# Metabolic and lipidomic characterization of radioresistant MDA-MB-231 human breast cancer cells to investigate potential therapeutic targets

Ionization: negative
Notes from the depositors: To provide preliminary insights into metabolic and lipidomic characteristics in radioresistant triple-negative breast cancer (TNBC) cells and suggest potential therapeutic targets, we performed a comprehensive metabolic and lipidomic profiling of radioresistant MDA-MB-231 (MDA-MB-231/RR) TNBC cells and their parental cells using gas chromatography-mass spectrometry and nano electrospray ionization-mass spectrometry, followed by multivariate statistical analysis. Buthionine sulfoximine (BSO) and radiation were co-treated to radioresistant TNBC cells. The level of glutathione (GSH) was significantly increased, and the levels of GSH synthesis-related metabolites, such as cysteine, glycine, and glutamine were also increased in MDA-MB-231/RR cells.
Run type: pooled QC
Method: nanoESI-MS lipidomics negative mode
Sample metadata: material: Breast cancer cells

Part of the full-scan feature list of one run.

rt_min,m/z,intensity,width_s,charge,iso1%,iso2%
0.85,593.6,4.6e3,2,-,-,-
0.85,861.5,4.3e3,3,-,-,-
0.85,1065.4,3.0e3,4,-,-,-
0.85,1036.5,2.8e3,8,-,-,-
0.85,761.5,6.9e3,5,-,-,-
0.85,587.6,5.2e3,2,-,-,-
0.85,617.0,4.8e3,7,-,-,-
0.85,719.6,4.4e3,6,-,-,-
0.85,790.0,3.9e3,1,-,-,-
0.85,575.5,3.4e3,2,-,-,-
0.85,632.2,3.3e3,2,-,-,-
0.85,626.3,3.2e3,4,-,-,-
0.85,1064.8,2.9e3,10,1,105,-
0.85,604.2,2.9e3,8,-,-,-
0.85,611.2,7.3e3,13,-,-,-
0.85,810.5,4.7e3,7,-,-,-
0.85,693.5,3.7e3,4,-,-,-
0.85,579.2,3.6e3,6,-,-,-
0.86,886.6,5.8e3,5,-,-,-
0.86,805.9,3.0e3,5,-,-,-
0.86,616.1,7.4e3,10,1,59,-
0.86,835.6,6.6e3,4,1,66,-
0.86,612.9,5.8e3,8,-,-,-
0.86,578.6,5.5e3,2,-,-,-
0.86,590.3,5.0e3,3,-,-,-
0.86,759.0,4.5e3,3,-,-,-
0.86,595.1,6.6e3,5,-,-,-
0.86,511.1,5.8e3,11,1,49,-
0.86,593.3,3.7e3,5,-,-,-
0.86,598.0,3.2e3,1,-,-,-
0.86,639.1,3.0e3,15,-,-,-
0.86,838.5,2.9e3,9,-,-,-
0.86,539.4,5.4e3,2,-,-,-
0.86,510.3,3.6e3,8,-,-,-
0.86,831.6,3.6e3,6,-,-,-
0.86,508.5,3.5e3,3,-,-,-
0.86,774.6,3.8e3,6,1,72,-
0.86,1063.6,3.5e3,7,-,-,-
0.86,764.5,3.2e3,4,1,76,-
0.86,550.4,3.0e3,1,-,-,-
